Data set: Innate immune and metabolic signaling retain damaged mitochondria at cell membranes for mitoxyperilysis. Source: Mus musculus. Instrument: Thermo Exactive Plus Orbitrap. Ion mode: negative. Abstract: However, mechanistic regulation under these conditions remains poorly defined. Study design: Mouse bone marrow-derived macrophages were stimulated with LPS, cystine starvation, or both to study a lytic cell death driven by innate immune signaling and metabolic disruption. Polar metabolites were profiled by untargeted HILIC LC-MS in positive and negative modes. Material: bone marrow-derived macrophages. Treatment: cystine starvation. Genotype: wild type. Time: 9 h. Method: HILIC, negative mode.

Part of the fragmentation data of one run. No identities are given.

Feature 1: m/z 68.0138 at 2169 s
-----
'50.003' '564'
'68.014' '1000'
-----

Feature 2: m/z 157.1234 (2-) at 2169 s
-----
'59.013' '39'
'66.035' '15'
'72.038' '16'
'75.008' '41'
'81.734' '16'
'93.148' '16'
'95.584' '15'
'97.066' '76'
'97.964' '17'
'101.394' '16'
'101.568' '17'
'103.648' '15'
'105.414' '16'
'113.061' '21'
'113.097' '113'
'114.989' '21'
'126.764' '21'
'139.077' '91'
'139.319' '18'
'157.123' '1000'
'161.338' '19'
'165.062' '19'
-----

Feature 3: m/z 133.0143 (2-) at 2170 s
-----
'59.013' '45'
'71.013' '362'
'72.993' '95'
'89.024' '66'
'115.004' '1000'
'133.014' '408'
-----

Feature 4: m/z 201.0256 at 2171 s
-----
'59.013' '1000'
'125.097' '120'
'157.036' '98'
'201.026' '62'
-----

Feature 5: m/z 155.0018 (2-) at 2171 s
-----
'55.118' '424'
'56.646' '430'
'57.203' '456'
'59.180' '455'
'62.525' '492'
'63.596' '425'
'68.574' '494'
'72.993' '592'
'73.152' '475'
'75.940' '465'
'80.224' '469'
'85.807' '551'
'101.358' '570'
'108.338' '510'
'111.082' '542'
'111.193' '526'
'113.061' '1000'
'114.085' '478'
'172.958' '799'
-----

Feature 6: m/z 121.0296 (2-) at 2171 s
-----
'53.853' '10'
'56.486' '12'
'58.691' '10'
'81.148' '11'
'84.780' '14'
'85.800' '11'
'87.526' '11'
'87.772' '13'
'91.633' '13'
'93.034' '29'
'106.040' '12'
'110.468' '12'
'121.030' '1000'
-----

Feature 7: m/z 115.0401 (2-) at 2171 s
-----
'59.013' '169'
'71.013' '122'
'71.050' '1000'
'73.029' '35'
'73.040' '38'
'97.030' '96'
'115.040' '489'
-----

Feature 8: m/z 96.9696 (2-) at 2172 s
-----
'78.959' '1000'
'96.970' '204'
-----

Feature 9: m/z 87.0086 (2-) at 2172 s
-----
'65.958' '253'
'66.579' '150'
'74.773' '176'
'87.009' '1000'
'96.190' '158'
'101.927' '182'
-----

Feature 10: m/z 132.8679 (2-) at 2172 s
-----
'71.013' '397'
'72.993' '89'
'89.024' '66'
'115.004' '1000'
'132.868' '474'
-----

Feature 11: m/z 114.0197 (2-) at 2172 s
-----
'52.019' '114'
'54.219' '46'
'55.681' '38'
'58.151' '40'
'61.195' '43'
'66.492' '43'
'66.754' '43'
'70.081' '43'
'71.250' '49'
'72.009' '115'
'72.993' '121'
'73.724' '43'
'74.993' '53'
'82.901' '51'
'91.633' '54'
'92.078' '44'
'92.458' '42'
'94.030' '47'
'96.009' '1000'
'99.588' '45'
'114.020' '123'
'129.837' '71'
-----

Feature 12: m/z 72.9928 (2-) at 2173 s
-----
'53.092' '8'
'55.208' '8'
'57.324' '8'
'65.453' '10'
'69.177' '9'
'72.993' '1000'
'77.371' '8'
'89.018' '9'
-----

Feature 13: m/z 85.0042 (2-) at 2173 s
-----
'52.017' '14'
'57.288' '13'
'57.294' '14'
'57.993' '100'
'66.150' '14'
'85.004' '1000'
-----

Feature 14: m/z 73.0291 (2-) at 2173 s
-----
'51.618' '10'
'53.876' '9'
'57.970' '10'
'60.074' '15'
'62.675' '12'
'70.562' '10'
'71.063' '13'
'73.029' '1000'
'83.031' '11'
'84.321' '11'
-----

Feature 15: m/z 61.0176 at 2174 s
-----
'60.988' '74'
'60.993' '40'
'61.018' '1000'
-----

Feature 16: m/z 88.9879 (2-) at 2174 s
-----
'50.195' '40'
'52.383' '43'
'59.013' '1000'
'60.993' '466'
'62.682' '40'
'63.023' '51'
'71.013' '67'
'71.519' '46'
'74.156' '45'
'76.958' '45'
'81.228' '52'
'86.039' '44'
'88.988' '289'
'91.632' '90'
'91.634' '77'
'100.820' '50'
-----

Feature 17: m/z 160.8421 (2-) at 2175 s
-----
'59.013' '16'
'63.662' '15'
'65.176' '15'
'71.597' '18'
'91.633' '37'
'93.542' '17'
'95.549' '15'
'100.819' '17'
'110.679' '17'
'115.955' '19'
'146.319' '17'
'160.842' '1000'
'164.288' '16'
'167.611' '15'
'173.331' '22'
'175.279' '17'
-----

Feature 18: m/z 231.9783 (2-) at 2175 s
-----
'59.013' '1000'
'187.989' '93'
-----

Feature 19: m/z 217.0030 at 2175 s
-----
'59.013' '1000'
'174.993' '444'
'217.003' '95'
-----

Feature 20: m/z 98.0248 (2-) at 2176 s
-----
'55.559' '8'
'58.380' '7'
'61.980' '9'
'65.211' '9'
'69.680' '9'
'70.029' '10'
'72.539' '10'
'82.618' '9'
'98.025' '1000'
'100.551' '9'
'112.729' '10'
-----

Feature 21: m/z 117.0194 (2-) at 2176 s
-----
'59.013' '32'
'73.029' '1000'
'99.009' '110'
'117.019' '274'
-----

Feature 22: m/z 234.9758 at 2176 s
-----
'59.013' '1000'
'131.973' '83'
'175.963' '61'
-----

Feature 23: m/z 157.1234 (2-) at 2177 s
-----
'55.682' '13'
'56.191' '13'
'59.013' '34'
'69.367' '14'
'73.726' '14'
'75.008' '77'
'77.492' '15'
'89.013' '14'
'95.050' '15'
'97.066' '102'
'98.137' '14'
'100.404' '14'
'103.561' '18'
'106.172' '16'
'110.270' '16'
'113.061' '19'
'113.097' '79'
'114.989' '35'
'119.913' '15'
'139.077' '99'
'139.216' '16'
'157.124' '1000'
-----

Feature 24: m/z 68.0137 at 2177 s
-----
'50.003' '519'
'68.014' '1000'
-----

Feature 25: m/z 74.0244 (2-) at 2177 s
-----
'53.433' '35'
'53.961' '42'
'55.201' '33'
'56.454' '36'
'57.200' '38'
'57.993' '595'
'61.021' '41'
'61.727' '37'
'66.505' '41'
'71.270' '52'
'74.024' '1000'
'80.371' '37'
'80.613' '42'
'94.039' '40'
-----

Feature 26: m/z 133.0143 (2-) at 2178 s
-----
'59.013' '39'
'71.013' '415'
'72.993' '94'
'89.024' '87'
'115.004' '1000'
'133.014' '473'
-----

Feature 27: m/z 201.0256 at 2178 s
-----
'59.013' '1000'
'125.097' '128'
'157.036' '84'
'159.015' '36'
'201.026' '89'
-----

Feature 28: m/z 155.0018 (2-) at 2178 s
-----
'51.760' '343'
'57.817' '456'
'59.624' '386'
'69.662' '384'
'72.017' '431'
'76.826' '425'
'81.877' '478'
'86.044' '418'
'106.805' '511'
'113.061' '828'
'121.513' '478'
'122.905' '418'
'134.052' '475'
'138.221' '436'
'139.891' '601'
'151.801' '563'
'172.958' '1000'
-----

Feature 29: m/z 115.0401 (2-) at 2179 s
-----
'59.013' '171'
'69.034' '35'
'71.013' '127'
'71.050' '1000'
'97.030' '117'
'115.040' '547'
-----

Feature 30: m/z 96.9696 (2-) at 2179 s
-----
'78.959' '1000'
'96.970' '217'
-----

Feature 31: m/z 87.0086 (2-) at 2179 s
-----
'57.259' '97'
'61.623' '83'
'61.800' '86'
'72.950' '93'
'79.125' '97'
'79.877' '93'
'87.009' '1000'
'90.175' '121'
'92.160' '92'
'102.493' '98'
-----

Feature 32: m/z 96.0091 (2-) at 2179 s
-----
'52.019' '146'
'52.758' '44'
'55.390' '43'
'56.735' '51'
'60.426' '51'
'65.390' '54'
'65.644' '58'
'68.014' '72'
'68.816' '59'
'70.674' '58'
'77.969' '265'
'81.968' '48'
'91.477' '52'
'93.087' '56'
'96.009' '1000'
'104.159' '64'
-----

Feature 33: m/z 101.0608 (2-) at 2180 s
-----
'51.487' '29'
'54.724' '28'
'55.473' '25'
'57.034' '277'
'58.550' '29'
'59.178' '33'
'64.454' '24'
'65.227' '29'
'70.958' '29'
'87.908' '32'
'94.631' '30'
'96.332' '33'
'101.061' '1000'
'113.072' '30'
'117.384' '35'
-----

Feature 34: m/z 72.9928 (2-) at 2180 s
-----
'51.641' '9'
'57.324' '8'
'68.627' '10'
'68.705' '8'
'68.761' '9'
'70.332' '9'
'72.993' '1000'
-----

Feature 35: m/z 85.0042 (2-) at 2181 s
-----
'50.667' '16'
'51.136' '15'
'51.238' '17'
'51.893' '16'
'57.993' '115'
'59.942' '17'
'60.900' '16'
'64.391' '15'
'69.540' '15'
'70.006' '15'
'70.202' '16'
'76.780' '15'
'78.654' '17'
'80.647' '18'
'85.004' '1000'
'88.929' '17'
'101.144' '19'
'104.278' '17'
-----

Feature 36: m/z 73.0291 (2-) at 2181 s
-----
'51.461' '9'
'53.518' '9'
'55.250' '9'
'58.431' '10'
'69.253' '11'
'73.029' '1000'
'75.883' '10'
'75.965' '12'
'77.136' '12'
'79.859' '11'
'83.836' '10'
'89.821' '12'
-----

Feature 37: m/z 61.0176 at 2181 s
-----
'60.988' '79'
'60.993' '43'
'61.018' '1000'
-----

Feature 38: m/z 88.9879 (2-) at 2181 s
-----
'50.575' '48'
'53.867' '53'
'54.074' '50'
'55.034' '49'
'59.013' '1000'
'60.993' '648'
'67.541' '55'
'71.617' '53'
'88.988' '463'
'91.632' '148'
'91.635' '72'
'97.685' '55'
'105.174' '55'
-----

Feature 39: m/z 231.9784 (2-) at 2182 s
-----
'59.013' '1000'
'187.989' '89'
-----

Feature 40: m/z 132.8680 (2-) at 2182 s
-----
'59.013' '34'
'71.013' '356'
'72.993' '94'
'89.024' '76'
'115.004' '1000'
'132.868' '457'
-----

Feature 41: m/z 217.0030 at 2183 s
-----
'59.013' '1000'
'174.993' '444'
'217.003' '85'
-----

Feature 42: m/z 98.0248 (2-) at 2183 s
-----
'50.658' '6'
'50.659' '7'
'52.804' '8'
'54.019' '6'
'58.495' '7'
'61.880' '7'
'67.000' '8'
'72.696' '7'
'75.732' '7'
'98.025' '1000'
'103.304' '8'
'109.454' '7'
'113.787' '8'
'116.826' '9'
'117.087' '9'
-----

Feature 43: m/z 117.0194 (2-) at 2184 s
-----
'73.029' '1000'
'99.009' '88'
'117.019' '251'
-----

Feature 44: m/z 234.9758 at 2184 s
-----
'59.013' '1000'
'131.973' '98'
'175.963' '76'
-----

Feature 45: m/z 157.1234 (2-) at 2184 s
-----
'56.358' '13'
'57.034' '16'
'59.013' '69'
'65.868' '14'
'65.957' '13'
'67.543' '13'
'75.008' '95'
'76.602' '13'
'78.381' '14'
'82.633' '13'
'84.124' '15'
'85.066' '14'
'85.891' '14'
'97.066' '98'
'106.521' '15'
'113.061' '18'
'113.097' '56'
'139.077' '96'
'145.119' '14'
'157.124' '1000'
'163.169' '14'
'169.516' '16'
-----

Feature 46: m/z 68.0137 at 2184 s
-----
'50.003' '580'
'65.998' '20'
'68.014' '1000'
-----

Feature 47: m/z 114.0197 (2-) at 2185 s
-----
'52.019' '68'
'60.000' '39'
'60.300' '39'
'61.075' '39'
'62.391' '37'
'67.954' '47'
'70.450' '39'
'71.415' '41'
'72.009' '119'
'72.993' '109'
'78.639' '41'
'79.294' '41'
'87.113' '45'
'96.009' '1000'
'114.020' '286'
'127.837' '49'
-----

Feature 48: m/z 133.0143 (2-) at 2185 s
-----
'71.013' '426'
'72.993' '93'
'89.024' '89'
'115.004' '1000'
'133.014' '494'
-----

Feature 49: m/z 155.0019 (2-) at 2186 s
-----
'50.448' '371'
'54.466' '334'
'57.095' '338'
'57.425' '363'
'59.013' '557'
'60.934' '425'
'63.197' '348'
'66.476' '385'
'69.681' '395'
'72.993' '529'
'80.838' '512'
'91.634' '461'
'96.431' '421'
'105.186' '417'
'106.861' '408'
'109.426' '399'
'117.313' '444'
'122.249' '459'
'172.958' '1000'
-----

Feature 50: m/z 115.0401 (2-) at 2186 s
-----
'59.013' '120'
'71.013' '144'
'71.050' '1000'
'73.040' '40'
'97.030' '57'
'115.040' '504'
-----

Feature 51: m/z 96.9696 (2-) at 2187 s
-----
'78.959' '1000'
'96.970' '233'
-----

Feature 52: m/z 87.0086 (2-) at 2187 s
-----
'50.747' '164'
'66.723' '142'
'82.082' '185'
'84.582' '156'
'87.009' '1000'
'98.049' '157'
-----

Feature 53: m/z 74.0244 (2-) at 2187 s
-----
'50.195' '34'
'50.767' '34'
'54.039' '31'
'57.437' '35'
'57.993' '517'
'58.005' '87'
'64.334' '32'
'64.353' '41'
'68.040' '36'
'68.877' '46'
'74.024' '1000'
'75.726' '42'
'86.958' '37'
'90.290' '35'
-----

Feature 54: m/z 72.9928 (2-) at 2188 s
-----
'50.402' '8'
'51.839' '8'
'53.857' '8'
'56.574' '8'
'60.890' '7'
'61.010' '8'
'63.064' '9'
'72.993' '1000'
-----

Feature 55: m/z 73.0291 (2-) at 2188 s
-----
'55.156' '12'
'61.067' '11'
'62.155' '11'
'62.310' '10'
'62.894' '12'
'64.062' '13'
'69.639' '12'
'73.029' '1000'
-----

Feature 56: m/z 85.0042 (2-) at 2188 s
-----
'56.348' '13'
'57.993' '84'
'62.748' '14'
'75.709' '15'
'77.044' '14'
'78.337' '16'
'85.004' '1000'
'91.361' '14'
'98.428' '16'
'104.215' '15'
-----

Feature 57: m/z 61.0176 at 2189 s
-----
'60.988' '83'
'60.993' '44'
'61.018' '1000'
-----

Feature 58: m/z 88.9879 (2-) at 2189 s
-----
'59.013' '1000'
'59.671' '48'
'60.993' '651'
'63.401' '45'
'63.504' '46'
'67.269' '55'
'68.760' '58'
'69.755' '47'
'70.979' '44'
'71.013' '62'
'73.844' '45'
'74.400' '49'
'77.614' '51'
'84.867' '50'
'87.008' '59'
'88.988' '381'
'94.231' '47'
'108.347' '55'
-----

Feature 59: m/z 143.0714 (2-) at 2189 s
-----
'57.034' '108'
'59.013' '347'
'64.553' '47'
'71.050' '58'
'73.029' '93'
'81.426' '43'
'82.720' '44'
'83.050' '278'
'91.633' '52'
'96.963' '49'
'97.066' '88'
'98.556' '46'
'99.081' '213'
'106.554' '43'
'109.023' '41'
'109.297' '43'
'119.695' '47'
'125.061' '225'
'143.071' '1000'
'146.379' '47'
'149.406' '52'
'163.456' '55'
-----

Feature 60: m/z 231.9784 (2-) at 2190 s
-----
'59.013' '1000'
'187.989' '90'
-----

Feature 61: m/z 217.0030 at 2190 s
-----
'59.013' '1000'
'174.993' '440'
'217.003' '89'
-----

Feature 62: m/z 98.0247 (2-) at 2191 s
-----
'51.024' '8'
'73.656' '9'
'94.426' '9'
'98.025' '1000'
'100.580' '10'
'105.063' '9'
'108.515' '11'
'111.161' '11'
'116.616' '9'
-----

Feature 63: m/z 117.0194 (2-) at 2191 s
-----
'73.029' '1000'
'99.009' '89'
'117.019' '265'
-----
